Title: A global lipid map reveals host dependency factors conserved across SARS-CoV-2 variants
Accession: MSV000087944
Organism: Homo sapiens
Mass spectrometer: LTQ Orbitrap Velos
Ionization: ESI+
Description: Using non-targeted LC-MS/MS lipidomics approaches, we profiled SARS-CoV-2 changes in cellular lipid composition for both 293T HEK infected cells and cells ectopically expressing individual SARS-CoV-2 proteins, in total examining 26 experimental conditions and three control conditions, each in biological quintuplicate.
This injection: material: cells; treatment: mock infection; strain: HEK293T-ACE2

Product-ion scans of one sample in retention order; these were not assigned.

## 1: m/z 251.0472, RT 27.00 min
above 70% of base peak: 132.1678 133.1146 134.1721 | 30-70%: 233.0030 | 10-30%: 105.0713 119.1348 177.1778 191.1070 215.1545 223.2395 234.1895 | below 10%: 115.0802 120.0491 135.1215 137.1742 141.0826 147.0416 149.1194 158.1297 172.8643 175.1544 181.2283 187.1489 189.2095 195.1055 209.1450

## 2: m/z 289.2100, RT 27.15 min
above 70% of base peak: 107.0949 271.1768 | 30-70%: 159.0501 173.1490 191.1956 219.2431 229.1911 230.0677 231.1536 243.2432 254.2897 272.1562 | 10-30%: 109.0724 141.1694 171.2026 175.0830 180.9851 183.2205 203.1702 209.1683 211.1367 253.2130 | below 10%: 123.1210 131.1452 207.1865 261.1189

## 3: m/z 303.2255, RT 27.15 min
above 70% of base peak: 285.3407 | 30-70%: 163.1961 197.1796 | 10-30%: 88.1193 158.1017 225.2132 241.2501 247.2015 287.1627 | below 10%: 103.1241 105.1150 115.0983 117.0234 141.1363 154.1906 201.0557 237.2791 255.0964 286.1977

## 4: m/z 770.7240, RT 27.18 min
above 70% of base peak: 497.4316 | 10-30%: 551.5875 753.5397 | below 10%: 469.4175 629.5930 752.8975

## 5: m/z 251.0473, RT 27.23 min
above 70% of base peak: 133.1643 233.1397 | 30-70%: 132.0770 134.1673 | 10-30%: 118.1435 135.0482 141.1758 179.0336 195.1311 215.1516 | below 10%: 106.0196 110.1284 113.1078 117.0874 121.1088 123.0408 137.0992 145.0242 149.1855 153.1796 181.2024 187.1171 189.2286 193.2247 205.2558 209.1625 210.0270 222.2444

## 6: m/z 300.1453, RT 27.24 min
above 70% of base peak: 282.2606 283.1288 | 30-70%: 254.2332 | 10-30%: 137.1434 241.1896 258.1641 264.1708 272.2564 | below 10%: 83.0418 102.1298 156.1790 168.1252 183.9486 187.1570 196.1278 205.0805 211.0726 238.2136 239.2072 244.1162 246.3110 256.0250 257.3033 265.1797

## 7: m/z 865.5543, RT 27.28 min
above 70% of base peak: 491.5161 | 30-70%: 473.4332 | 10-30%: 340.1238 490.4361 | below 10%: 347.4173 472.1729 474.3848 533.7563 778.0500 848.3077

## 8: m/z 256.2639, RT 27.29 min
above 70% of base peak: 196.1786 220.1884 | 30-70%: 115.1075 200.2347 239.1072 | 10-30%: 57.0253 97.1058 125.1140 203.2102 228.1778

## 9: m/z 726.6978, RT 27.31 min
above 70% of base peak: 691.7984 726.7076 | 30-70%: 201.0688 356.4154 547.0884 709.5571 | 10-30%: 233.0440 309.2009 313.1954 325.3288 364.2258 453.4335 522.2866 525.2852 562.0268 575.5150 592.6087 622.5333 628.5692 629.7623 666.7449 | below 10%: 171.1413 221.9544 349.3027 366.3933 437.3201 511.5161 579.0101

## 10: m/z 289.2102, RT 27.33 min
above 70% of base peak: 271.2652 | 30-70%: 229.1601 | 10-30%: 157.1988 175.0862 272.2801 | below 10%: 171.1935 191.2377 193.1484 198.9989 211.1925 217.2683 227.1650 230.1767 231.0394 243.1117 244.3096 247.2779 261.2294

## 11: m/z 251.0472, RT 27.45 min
above 70% of base peak: 233.2769 | 30-70%: 132.1749 134.1629 232.1566 | 10-30%: 120.1259 123.0954 175.0485 195.2088 215.2347 223.0991 | below 10%: 88.0824 97.0480 109.0137 118.0874 135.0680 137.0977 145.1837 173.1831 177.1832 179.1356 209.2314

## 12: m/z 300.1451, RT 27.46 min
above 70% of base peak: 283.2587 | 30-70%: 282.2995 | 10-30%: 239.8283 258.3250 | below 10%: 100.0175 109.1039 188.2306 200.0955 230.1287 241.1857 243.2238 272.2452

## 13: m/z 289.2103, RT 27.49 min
above 70% of base peak: 229.0494 | 30-70%: 107.1071 156.9912 183.2142 204.2383 261.2054 272.1796 | 10-30%: 109.1449 132.9716 165.1628 180.9835 193.1395 213.0516 219.2159 229.9606 | below 10%: 143.1665 149.0554

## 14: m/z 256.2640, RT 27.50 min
above 70% of base peak: 238.1518 | 30-70%: 196.0478 239.2168 | 10-30%: 88.0938 94.9489 107.0280 146.0674 154.1691 182.0807 194.0578 199.1725 210.1302 214.1836 228.1805 | below 10%: 186.1684 193.1667 198.0858

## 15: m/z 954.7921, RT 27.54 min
above 70% of base peak: 672.6286 | 30-70%: 609.5587 625.6032 626.6928 | 10-30%: 671.5712 937.7994 | below 10%: 218.9397 267.2142 351.1680 352.2457 419.3812 539.5056 601.5678 604.6602 607.4351 611.7727 627.6050 650.7758 674.6603 675.7485 696.5195 751.6755 783.9835 786.8679 833.4634 936.4699

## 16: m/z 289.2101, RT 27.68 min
above 70% of base peak: 271.2629 | 30-70%: 88.0730 107.0573 159.1885 229.1447 272.2637 | 10-30%: 117.1590 151.1549 171.1785 172.9716 213.2655 246.1462 247.2500 253.1393 | below 10%: 175.0907 176.1482 177.0213

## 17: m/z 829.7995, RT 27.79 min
above 70% of base peak: 570.5485 | 30-70%: 523.4734 | 10-30%: 225.2219 | below 10%: 95.0857 109.1014 272.2973 299.2588

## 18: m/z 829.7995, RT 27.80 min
above 70% of base peak: 523.8632 570.8097 | 30-70%: 571.4423 | 10-30%: 569.9913 | below 10%: 812.8235

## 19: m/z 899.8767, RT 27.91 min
above 70% of base peak: 601.5021 | 30-70%: 603.5282 883.7673 | 10-30%: 629.5460 | below 10%: 575.5106 577.5523 602.1050 865.7192

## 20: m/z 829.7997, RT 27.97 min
above 70% of base peak: 571.5517 | 30-70%: 524.4768 570.5482 | 10-30%: 225.2218 272.2970 523.4731 | below 10%: 95.0857 97.1015 109.1013 121.1011 123.1169 226.2253 273.3012

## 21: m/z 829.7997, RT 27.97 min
above 70% of base peak: 571.5768 | 30-70%: 570.6390 | 10-30%: 523.5087 524.5098 | below 10%: 569.8596 813.8016

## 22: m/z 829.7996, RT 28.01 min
above 70% of base peak: 570.5488 | 30-70%: 523.4735 | 10-30%: 225.2220 | below 10%: 95.0857 109.1013 272.2974

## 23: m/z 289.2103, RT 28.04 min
above 70% of base peak: 229.1074 | 30-70%: 135.1671 215.2591 279.1526 | 10-30%: 161.1971 197.1351 205.2628 211.2594 228.1070 231.1701 233.0155 243.2531 270.7456 272.2111 281.0451 | below 10%: 155.1469 173.1477 213.1125

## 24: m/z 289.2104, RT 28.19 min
above 70% of base peak: 271.1967 | 10-30%: 153.1440 171.1782 187.0510 219.1019 229.2682 230.0768 248.1170 253.1582 254.1579 261.1260 272.2082 | below 10%: 106.1356 117.0145 145.1450 157.0403 163.0031 201.9451 204.9511 211.0461 227.2133 233.1889

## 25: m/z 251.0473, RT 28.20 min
above 70% of base peak: 133.1635 134.1301 233.1126 | 30-70%: 132.1087 | 10-30%: 118.1323 119.1165 191.0898 205.0939 | below 10%: 85.0659 109.0795 120.0732 120.9907 123.0691 124.9332 173.1931 175.0809 177.0174 189.0917 192.1743 208.9992 215.2714 234.1537 236.2595

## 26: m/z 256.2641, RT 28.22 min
above 70% of base peak: 238.2498 | 30-70%: 144.0064 196.1538 | 10-30%: 102.1308 114.0355 127.0157 135.1727 178.0760 192.2419 239.1984 | below 10%: 162.1093 185.0689 193.2469 198.0780 214.2617 221.2604

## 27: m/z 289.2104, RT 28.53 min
above 70% of base peak: 271.1905 | 10-30%: 107.1213 113.0741 163.0326 253.1409 254.2039 | below 10%: 108.1475 117.0341 131.0231 133.0028 147.0515 175.0295 187.0428 191.2102 215.0972 221.0767 225.2014 243.0334 247.0222 261.7943 272.2014

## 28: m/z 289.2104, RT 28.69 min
above 70% of base peak: 271.1646 272.1599 | 30-70%: 207.1787 229.1716 230.0470 | 10-30%: 89.0960 116.1273 145.0741 165.1259 189.2115 201.2212 211.0529 213.0948 219.1165 228.0560 247.0301 253.2849 254.2325 258.9854 | below 10%: 136.0545 163.1052 168.9183 175.0162 177.1606 181.2053 231.0464 233.2274 260.9486

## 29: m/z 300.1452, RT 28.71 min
above 70% of base peak: 283.3108 | 30-70%: 282.3330 | 10-30%: 156.0967 264.3266 | below 10%: 141.1201 170.1328 180.1257 191.1072 200.0471 212.1876 238.2995 239.1731 243.2801 248.2224 253.3110 254.3004 255.2115 272.2713

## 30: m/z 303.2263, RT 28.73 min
above 70% of base peak: 285.2094 | 10-30%: 156.0947 157.1683 192.1900 211.1761 221.0960 243.2008 245.2054 255.3007 261.2312 | below 10%: 121.1038 134.9397 149.0312 159.1344 163.1404 214.0680 224.9184 237.1532 240.2022 247.0916 257.2878 286.1986 289.2805

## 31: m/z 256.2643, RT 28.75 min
above 70% of base peak: 238.2533 239.2082 | 10-30%: 102.1136 111.9012 144.1547 182.0901 193.9653 199.0638 214.1826 221.2198 | below 10%: 68.9273 168.0578 212.1158 228.2748

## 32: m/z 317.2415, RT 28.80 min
above 70% of base peak: 299.2608 | 30-70%: 107.1239 300.2426 302.2402 | 10-30%: 102.1019 183.0880 191.1841 212.8240 215.2353 227.1159 233.2430 247.1566 260.1538 261.3083 262.1761 263.2534 289.2410 300.9256 | below 10%: 93.0711 171.2084 175.0680 199.2038 221.2230 274.9171

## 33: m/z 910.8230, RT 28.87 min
above 70% of base peak: 565.4987 | 30-70%: 893.6683 | 10-30%: 625.6070 626.6000 627.5963 628.4816 | below 10%: 311.2033 605.6001 609.5779 637.6243 651.5336 653.5554

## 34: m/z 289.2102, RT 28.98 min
above 70% of base peak: 271.1725 | 30-70%: 231.1227 261.1546 272.2129 | 10-30%: 122.0813 123.1286 155.1408 187.1997 190.9502 244.1600 246.1990 247.0101 | below 10%: 145.0983 161.0200 177.0945 195.0201 199.1983 207.0505 225.2627 243.2773

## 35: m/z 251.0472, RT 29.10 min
above 70% of base peak: 132.1374 133.1071 233.2280 | 30-70%: 119.0679 134.1192 | 10-30%: 141.1535 149.1034 175.1521 191.1062 194.1780 209.1492 | below 10%: 85.0873 106.1395 113.9977 139.0955 145.0797 159.0963 172.9501 179.2094 205.2405 222.1660 232.2303

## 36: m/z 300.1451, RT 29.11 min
above 70% of base peak: 282.2703 283.2204 | 30-70%: 173.9062 | 10-30%: 156.0713 187.1730 199.2485 202.0952 238.8501 254.1997 268.2207 271.2581 280.7509 | below 10%: 85.0766 168.0798 184.0492 213.0258 239.9966 252.1918 258.2906 280.1160

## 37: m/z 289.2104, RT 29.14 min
above 70% of base peak: 271.1893 | 30-70%: 88.0591 | 10-30%: 145.0491 175.0114 177.1891 227.1754 229.1094 232.9764 247.1727 262.1877 272.2744 | below 10%: 125.0729 135.1028 142.9993 155.0339 163.0757 211.1418 230.0955

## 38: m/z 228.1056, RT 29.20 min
above 70% of base peak: 186.9645 | 30-70%: 211.2367 | 10-30%: 169.9868 182.1920 193.2155 204.8883 | below 10%: 86.0710 98.0205 168.0515 172.1783 175.2015 196.2479

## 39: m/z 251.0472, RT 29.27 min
above 70% of base peak: 132.1640 134.0930 233.1676 | 30-70%: 133.1456 | 10-30%: 59.0466 135.0512 175.1411 191.0453 194.2294 205.2594 209.0860 223.1803 | below 10%: 98.9731 109.0603 117.0746 120.1103 147.1297 178.1773 188.0622 195.0929 208.2240 234.2125

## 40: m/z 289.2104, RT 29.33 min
above 70% of base peak: 229.2794 261.1684 271.2788 | 30-70%: 161.0602 175.0386 211.2351 227.2275 230.2245 233.2804 243.2312 253.2893 272.2929 | 10-30%: 132.9538 141.1373 149.1329 185.1833 | below 10%: 201.1390

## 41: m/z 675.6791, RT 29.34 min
above 70% of base peak: 369.4143 | 30-70%: 159.1622 185.0984 275.1929 509.5178 542.0123 625.5526 648.0832 659.5759 | 10-30%: 171.0401 225.1567 305.2279 370.4038 420.3545 466.6853 515.5773 535.4999 540.2703 563.5609 605.6993 623.7183 658.5886

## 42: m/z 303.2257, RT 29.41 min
above 70% of base peak: 285.3239 | 30-70%: 156.1808 187.2263 211.2314 | 10-30%: 109.0908 147.0320 157.1605 159.1536 201.9600 219.0951 225.1775 233.2866 243.2366 244.2151 257.2590 261.1671 286.2473 | below 10%: 59.0905 98.8517 157.8354 177.1483 221.0931 229.1747 294.0294

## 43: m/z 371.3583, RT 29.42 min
above 70% of base peak: 259.1735 | 30-70%: 146.9767 | 10-30%: 111.0666 129.0273 135.1719 136.1623 150.1337 161.1595 162.1318 176.0530 177.1868 190.2103 204.1938 205.2181 216.2211 230.2523 234.1818 241.1937 243.1553 244.2256 245.2402 258.3021 260.1889 261.1671 275.2846 288.3265 289.2426 353.3298

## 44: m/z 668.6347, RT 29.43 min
above 70% of base peak: 591.5400 | 30-70%: 283.1398 397.3670 610.6194 650.6700 659.0698 | 10-30%: 340.9960 409.3088 458.4858 537.4841 624.6311 651.5967 | below 10%: 351.3145

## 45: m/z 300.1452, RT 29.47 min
above 70% of base peak: 283.2368 | 30-70%: 282.2716 | 10-30%: 200.1469 240.2492 257.2980 | below 10%: 123.1462 137.1816 149.1421 168.2008 221.1732 239.2780 242.1723 244.1867 254.2631 258.1452 272.2913 281.1771

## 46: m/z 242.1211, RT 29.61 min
above 70% of base peak: 225.1847 | 30-70%: 182.0259 224.2057 | 10-30%: 183.1590 199.9295 223.0866 | below 10%: 104.9171 121.1245 129.9059 136.0829 154.1398 156.0070 198.1850 211.0577

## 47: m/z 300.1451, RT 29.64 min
above 70% of base peak: 283.2485 | 30-70%: 282.1884 | 10-30%: 105.1314 123.0855 135.1052 226.2705 254.3151 255.8116 | below 10%: 86.1162 112.1452 117.9821 155.1481 169.1040 174.1583 176.2191 187.2368 190.1209 212.2437 243.2329 253.2935 264.2531 268.3341 281.3394

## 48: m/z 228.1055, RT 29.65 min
above 70% of base peak: 186.9094 | 30-70%: 211.1748 | 10-30%: 168.0143 193.2126 210.2102 | below 10%: 110.1174 154.0743 164.1831 169.9385 175.1796 185.9820

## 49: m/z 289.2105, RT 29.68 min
above 70% of base peak: 271.1929 | 30-70%: 175.0432 203.1354 272.3069 | 10-30%: 113.9957 130.9809 146.9066 177.1825 187.1786 211.1453 229.2259 230.2152 231.0858 233.1974 243.2988 | below 10%: 107.0592 159.1788 161.0584 171.1727 173.0855 191.0958

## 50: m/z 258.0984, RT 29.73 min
above 70% of base peak: 258.0981 | below 10%: 193.9544 212.9010 226.2155 240.2350

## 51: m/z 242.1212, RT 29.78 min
above 70% of base peak: 224.2437 225.2591 | 30-70%: 182.0854 | 10-30%: 125.0853 151.1763 156.2018 183.0866 200.1991 | below 10%: 126.1647 144.0219 146.0976 180.1821 196.1744
